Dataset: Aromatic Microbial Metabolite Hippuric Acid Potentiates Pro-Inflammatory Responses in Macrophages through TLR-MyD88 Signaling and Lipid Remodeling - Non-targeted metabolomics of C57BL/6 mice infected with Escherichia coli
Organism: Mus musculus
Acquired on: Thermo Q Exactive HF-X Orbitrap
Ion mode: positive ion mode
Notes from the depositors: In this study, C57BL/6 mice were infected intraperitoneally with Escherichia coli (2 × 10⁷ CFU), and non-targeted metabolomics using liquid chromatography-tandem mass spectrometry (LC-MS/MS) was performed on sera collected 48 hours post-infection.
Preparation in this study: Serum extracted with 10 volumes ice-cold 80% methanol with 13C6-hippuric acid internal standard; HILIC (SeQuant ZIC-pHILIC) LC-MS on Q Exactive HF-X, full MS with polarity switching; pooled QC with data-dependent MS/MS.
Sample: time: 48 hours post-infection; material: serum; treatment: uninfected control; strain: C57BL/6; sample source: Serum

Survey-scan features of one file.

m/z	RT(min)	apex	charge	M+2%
194.082	2.98	7.0e6	-	-
130.066	2.98	3.1e6	1	-
523.351	2.98	7.5e5	-	-
169.127	2.98	4.2e5	-	-
222.053	2.98	4.1e5	-	-
536.167	2.98	3.8e5	-	-
223.108	2.98	3.2e5	-	-
206.082	3.00	3.5e6	1	-
59.061	3.00	1.9e6	-	-
156.139	3.00	4.1e5	-	-
245.114	3.00	4.1e5	-	-
160.097	3.01	1.3e6	-	-
151.062	3.01	7.2e5	-	-
125.000	3.01	3.2e5	-	-
256.131	3.01	3.2e5	-	-
496.362	3.03	1.5e6	-	-
436.161	3.03	1.5e6	1	-
100.076	3.03	1.5e6	-	-
202.188	3.03	6.6e5	-	-
258.171	3.03	5.4e5	-	-
142.087	3.05	4.6e6	1	-
217.119	3.05	3.8e6	1	-
302.124	3.05	5.9e5	-	-
112.076	3.05	3.4e5	-	-
279.135	3.05	3.1e5	-	-
212.103	3.07	2.4e6	1	-
174.056	3.07	4.4e5	-	-
182.049	3.07	3.2e5	-	-
146.061	3.09	2.5e6	1	-
325.358	3.09	6.2e5	-	-
199.108	3.09	4.3e5	-	-
192.066	3.11	3.9e6	1	-
326.379	3.11	9.4e5	-	-
496.369	3.11	6.3e5	-	-
202.186	3.11	3.9e5	-	-
180.160	3.11	3.5e5	-	-
273.145	3.11	3.3e5	-	-
522.348	3.13	3.5e6	-	-
155.082	3.13	5.0e5	-	-
60.045	3.13	3.5e5	-	-
55.148	3.14	4.1e6	-	-
382.272	3.14	5.7e5	-	-
75.056	3.14	4.0e5	-	-
164.092	3.14	3.7e5	-	-
171.113	3.16	4.8e6	-	-
304.213	3.16	7.4e5	-	-
119.090	3.16	4.5e5	-	-
496.313	3.16	4.5e5	-	-
202.175	3.16	4.0e5	-	-
236.114	3.16	3.8e5	-	-
574.318	3.16	3.5e5	-	-
337.150	3.16	3.4e5	-	-
203.184	3.18	6.5e6	-	-
176.038	3.18	6.2e5	-	-
55.148	3.20	3.5e6	-	-
566.324	3.20	3.2e5	-	-
76.040	3.22	3.2e5	-	-
194.082	3.24	6.6e6	-	-
246.171	3.24	6.5e6	1	-
113.071	3.24	4.5e5	-	-
178.087	3.24	3.5e5	-	-
135.102	3.26	6.4e6	-	-
224.092	3.26	2.0e6	1	-
90.055	3.26	9.7e5	-	-
190.108	3.28	3.0e6	-	-
99.044	3.28	8.6e5	-	-
81.034	3.28	7.4e5	-	-
113.035	3.29	4.2e6	-	-
117.055	3.29	9.2e5	-	-
229.083	3.29	6.8e5	-	-
136.076	3.31	7.7e5	-	-
220.125	3.31	4.0e5	-	-
182.082	3.31	4.0e5	-	-
217.108	3.33	2.6e6	-	-
137.046	3.33	9.2e5	-	-
246.115	3.33	7.4e5	-	-
332.152	3.33	7.2e5	-	-
222.123	3.33	5.2e5	-	-
55.029	3.33	4.3e5	-	-
104.107	3.35	4.7e6	-	-
184.097	3.35	9.9e5	-	-
280.155	3.35	8.8e5	-	-
195.088	3.35	6.2e5	-	-
55.029	3.35	5.2e5	-	-
323.182	3.35	3.9e5	-	-
324.092	3.35	3.6e5	-	-
135.102	3.37	6.7e6	-	-
202.108	3.37	2.3e6	-	-
242.100	3.37	1.2e6	-	-
214.100	3.37	4.5e5	-	-
199.170	3.39	6.0e5	-	-
220.114	3.41	4.8e5	-	-
496.324	3.41	3.9e5	-	-
171.113	3.42	6.0e6	-	-
114.092	3.42	5.5e6	-	-
221.122	3.42	5.5e6	1	-
134.060	3.42	4.5e6	-	-
173.068	3.42	1.1e6	-	-
154.062	3.42	5.9e5	-	-
168.033	3.42	4.9e5	-	-
154.123	3.42	4.8e5	-	-
126.022	3.42	4.0e5	-	-
286.104	3.44	7.6e5	-	-
220.112	3.44	4.4e5	-	-
220.137	3.48	1.1e6	-	-
203.111	3.48	4.4e5	-	-
191.111	3.48	3.2e5	-	-
135.102	3.50	6.5e6	-	-
212.103	3.50	4.5e5	-	-
318.136	3.54	5.7e5	-	-
88.076	3.56	3.1e6	-	-
240.103	3.56	2.1e6	1	-
283.104	3.56	4.9e5	-	-
193.134	3.57	6.2e5	-	-
383.218	3.57	3.3e5	-	-
135.102	3.59	6.1e6	-	-
151.062	3.59	9.7e5	-	-
171.077	3.61	1.4e6	-	-
146.082	3.63	1.4e6	-	-
144.983	3.63	9.5e5	-	-
280.163	3.63	5.4e5	-	-
173.165	3.63	3.1e5	-	-
176.071	3.67	1.1e6	-	-
194.082	3.69	1.8e6	-	-
245.150	3.72	8.4e5	-	-
276.196	3.72	5.3e5	-	-
239.140	3.74	6.9e6	1	-
171.113	3.74	5.9e6	-	-
162.077	3.74	1.8e6	-	-
144.066	3.74	1.8e6	-	-
86.060	3.74	1.8e6	-	-
313.176	3.76	5.8e5	-	-
420.320	3.76	3.6e5	-	-
173.081	3.78	1.1e6	-	-
377.146	3.78	6.4e5	-	-
143.082	3.78	4.7e5	-	-
139.043	3.80	3.5e6	-	-
85.029	3.80	6.0e5	-	-
120.066	3.80	4.7e5	-	-
156.066	3.80	3.6e5	-	-
111.067	3.80	3.5e5	-	-
232.148	3.80	3.5e5	-	-
174.077	3.82	4.7e5	-	-
141.114	3.85	5.0e6	-	-
245.096	3.85	5.5e5	-	-
251.078	3.85	5.3e5	-	-
176.092	3.85	4.0e5	-	-
114.055	3.87	4.5e6	1	-
257.114	3.87	8.7e5	1	-
152.038	3.87	3.4e5	-	-
232.149	3.87	3.3e5	-	-
128.071	3.89	4.4e5	-	-
111.056	3.89	3.5e5	-	-
113.060	3.91	8.9e5	-	-
88.076	3.93	2.8e6	-	-
160.134	3.93	1.0e6	-	-
149.081	3.93	6.2e5	-	-
146.981	3.93	4.4e5	-	-
171.113	3.95	6.3e6	-	-
172.134	3.95	1.8e6	-	-
269.102	3.95	3.7e5	-	-
166.108	3.97	1.1e6	-	-
250.072	3.97	6.8e5	-	-
215.140	3.97	4.2e5	-	-
196.081	3.97	4.1e5	-	-
136.062	3.98	3.6e6	1	-
112.051	3.98	2.4e6	1	-
213.095	4.00	3.4e5	-	-
135.102	4.02	6.9e6	-	-
114.092	4.02	5.5e6	-	-
61.040	4.02	1.9e6	-	-
201.053	4.02	3.3e5	-	-
214.091	4.04	2.5e6	-	-
122.082	4.04	2.1e6	-	-
258.109	4.04	1.4e6	1	-
419.316	4.04	1.2e6	-	-
111.117	4.04	5.3e5	-	-
217.108	4.06	2.5e6	-	-
186.077	4.08	1.4e6	1	-
149.118	4.08	1.4e6	-	-
73.065	4.08	1.1e6	-	-
304.249	4.08	7.0e5	1	-
53.023	4.08	5.3e5	-	-
117.091	4.08	4.7e5	-	-
53.024	4.08	4.2e5	-	-
230.139	4.08	4.2e5	-	-
88.076	4.10	2.9e6	-	-
371.168	4.12	4.1e5	-	-
258.171	4.13	1.6e6	-	-
161.097	4.13	3.7e5	-	-
210.134	4.15	6.2e5	-	-
95.061	4.17	6.5e5	-	-
104.107	4.19	4.6e6	-	-
114.064	4.19	2.5e6	-	-
114.057	4.19	1.2e6	-	-
352.199	4.19	4.2e5	-	-
168.124	4.21	5.7e6	-	-
141.066	4.21	5.2e6	-	-
325.155	4.21	1.4e6	-	-
114.076	4.21	1.2e6	-	-
114.073	4.21	5.3e5	-	-
114.059	4.21	5.1e5	-	-
136.049	4.21	4.2e5	-	-
315.159	4.21	3.5e5	-	-
317.100	4.23	8.4e5	-	-
163.133	4.23	8.3e5	-	-
294.155	4.23	3.6e5	-	-
208.099	4.25	7.2e5	-	-
115.064	4.26	3.9e6	1	-
101.060	4.26	1.7e6	-	-
83.049	4.26	9.4e5	-	-
112.087	4.26	5.3e5	-	-
181.053	4.28	2.0e6	1	-
146.118	4.28	1.5e6	-	-
209.119	4.28	1.1e6	-	-
193.088	4.28	7.6e5	-	-
114.074	4.28	5.8e5	-	-
142.067	4.28	3.7e5	-	-
142.070	4.28	3.2e5	-	-
114.079	4.28	3.2e5	-	-
101.041	4.30	9.9e5	-	-
114.057	4.30	9.9e5	-	-
114.060	4.30	7.6e5	-	-
354.174	4.30	4.4e5	-	-
473.193	4.30	3.5e5	-	-
157.067	4.30	3.5e5	-	-
118.087	4.32	4.2e6	-	-
118.050	4.32	2.5e6	-	-
353.178	4.32	3.2e5	-	-
210.115	4.34	4.3e6	1	-
350.174	4.34	4.3e5	-	-
115.087	4.36	1.4e6	-	-
127.056	4.36	4.9e5	-	-
191.078	4.38	1.0e6	-	-
114.070	4.38	9.9e5	-	-
219.104	4.38	8.8e5	-	-
345.088	4.38	5.5e5	1	-
381.174	4.38	5.2e5	-	-
276.181	4.38	5.1e5	-	-
380.178	4.38	3.6e5	-	-
158.118	4.40	4.2e6	-	-
114.069	4.40	1.9e6	-	-
242.114	4.40	7.1e5	-	-
114.056	4.40	6.0e5	-	-
397.204	4.40	3.7e5	-	-
253.145	4.41	2.6e6	1	-
126.067	4.41	2.4e6	1	-
236.118	4.41	1.5e6	-	-
394.200	4.41	7.9e5	1	-
340.178	4.41	6.6e5	-	-
243.183	4.41	4.5e5	-	-
104.107	4.43	4.6e6	-	-
71.049	4.43	2.8e6	-	-
213.060	4.43	3.7e5	-	-
142.117	4.43	3.5e5	-	-
258.100	4.45	4.9e5	-	-
237.115	4.47	6.7e6	1	-
159.063	4.47	2.0e6	-	-
255.144	4.47	1.2e6	1	-
201.093	4.47	6.9e5	-	-
76.040	4.47	4.8e5	-	-
250.140	4.47	4.4e5	-	-
141.114	4.49	5.1e6	-	-
138.085	4.49	4.0e6	1	-
259.096	4.49	1.6e6	-	-
160.097	4.49	1.6e6	-	-
258.082	4.49	8.3e5	-	-
398.201	4.49	6.7e5	-	-
80.050	4.49	6.0e5	-	-
112.076	4.49	5.4e5	-	-
447.182	4.49	5.4e5	-	-
251.129	4.49	4.5e5	-	-
166.073	4.51	4.5e6	-	-
303.123	4.51	4.4e6	1	-
88.076	4.51	3.1e6	-	-
138.055	4.51	2.5e6	-	-
383.208	4.51	7.6e5	-	-
262.134	4.51	6.3e5	-	-
528.264	4.51	3.7e5	-	-
319.097	4.51	3.5e5	-	-
212.091	4.51	3.2e5	-	-
298.167	4.53	6.8e6	1	-
302.126	4.53	9.5e5	-	-
526.294	4.53	5.0e5	1	-
502.294	4.53	3.7e5	1	-
168.124	4.55	5.9e6	-	-
384.204	4.55	3.1e6	1	-
425.200	4.55	1.5e6	1	-
424.204	4.55	7.2e5	-	-
143.118	4.55	4.2e5	-	-
83.049	4.56	6.6e6	-	-
158.118	4.56	5.5e6	1	-
280.144	4.56	5.0e6	1	-
71.049	4.56	3.3e6	1	-
263.130	4.56	2.4e6	1	-
89.060	4.56	1.2e6	-	-
186.094	4.56	7.7e5	1	-
133.086	4.56	6.2e5	-	-
137.084	4.56	4.7e5	-	-
147.056	4.56	3.9e5	-	-
82.065	4.56	3.8e5	-	-
215.109	4.56	3.3e5	-	-
171.113	4.58	7.1e6	-	-
166.073	4.58	6.0e6	1	-
141.114	4.58	5.3e6	-	-
114.092	4.58	4.9e6	-	-
568.341	4.58	3.8e6	-	-
297.171	4.58	1.5e6	-	-
252.125	4.58	1.2e6	-	-
105.074	4.58	8.2e5	-	-
194.118	4.58	7.9e5	-	-
245.120	4.58	6.8e5	-	-
442.227	4.58	4.6e5	-	-
155.107	4.58	3.7e5	-	-
302.197	4.58	3.7e5	-	-
266.141	4.58	3.5e5	-	-
523.360	4.60	2.7e6	-	-
239.107	4.60	1.7e6	-	-
57.815	4.60	5.1e5	-	-
55.148	4.62	4.8e5	-	-
57.815	4.62	3.5e5	-	-
197.114	4.64	3.3e6	-	-
130.087	4.64	9.1e5	1	-
205.100	4.64	3.9e5	-	-
543.328	4.64	3.4e5	-	-
104.107	4.68	4.5e6	-	-
118.087	4.68	3.8e6	-	-
312.183	4.68	4.7e5	-	-
168.123	4.69	5.8e6	-	-
141.114	4.71	4.6e6	-	-
62.037	4.71	1.6e6	-	-
113.035	4.71	7.4e5	-	-
85.132	4.73	2.9e6	-	-
104.107	4.75	4.0e6	1	-
121.069	4.75	4.6e5	-	-
76.076	4.79	1.9e6	-	-
227.126	4.79	4.3e5	-	-
229.155	4.84	4.2e6	-	-
122.069	4.84	2.7e6	-	-
121.083	4.84	5.4e5	-	-
76.076	4.86	4.7e6	-	-
62.037	4.86	3.7e6	-	-
121.070	4.86	1.4e6	-	-
123.077	4.86	7.8e5	-	-
121.061	4.86	3.5e5	-	-
121.070	4.90	1.4e6	-	-
194.118	4.90	5.0e5	-	-
325.155	4.90	3.6e5	-	-
217.105	4.92	1.6e6	-	-
230.159	4.92	4.7e5	-	-
62.037	4.96	4.2e6	-	-
226.083	4.96	1.8e6	1	-
362.121	4.98	4.3e5	-	-
78.066	4.99	8.6e5	-	-
129.105	4.99	6.4e5	-	-
103.070	5.01	4.6e5	-	-
273.085	5.03	8.2e5	-	-
138.043	5.03	5.6e5	-	-
85.131	5.03	3.3e5	-	-
176.114	5.05	3.7e6	-	-
114.092	5.05	3.5e6	-	-
339.142	5.05	3.5e5	-	-
240.110	5.07	2.6e6	1	-
250.105	5.07	2.0e6	-	-
121.076	5.07	8.3e5	-	-
295.067	5.07	6.1e5	-	-
194.085	5.09	1.7e6	-	-
197.079	5.09	4.4e5	-	-
62.044	5.11	3.3e6	-	-
159.028	5.11	2.2e6	-	-
423.183	5.11	6.2e5	-	-
173.079	5.12	7.2e5	-	-
175.002	5.12	4.1e5	-	-
151.097	5.14	6.2e6	-	-
138.050	5.16	2.2e6	-	-
103.055	5.18	4.4e6	-	-
166.082	5.18	9.5e5	-	-
74.097	5.20	5.4e5	-	-
166.080	5.20	4.3e5	-	-
149.024	5.22	6.2e6	-	-
114.092	5.22	4.3e6	-	-
194.085	5.24	3.4e6	-	-
166.082	5.24	1.6e6	-	-
61.044	5.24	8.2e5	-	-
85.131	5.24	8.0e5	-	-
85.138	5.24	3.8e5	-	-
88.076	5.26	4.1e6	-	-
300.202	5.26	7.5e5	-	-
312.153	5.27	1.1e6	-	-
266.152	5.27	4.0e5	-	-
135.102	5.31	5.9e6	-	-
132.102	5.31	4.6e6	-	-
138.103	5.31	3.9e5	-	-
118.065	5.33	2.2e6	-	-
131.050	5.33	2.1e6	1	-
68.130	5.33	1.6e6	-	-
137.081	5.33	1.3e6	-	-
84.126	5.33	1.1e6	-	-
173.081	5.33	6.2e5	-	-
207.113	5.33	5.0e5	-	-
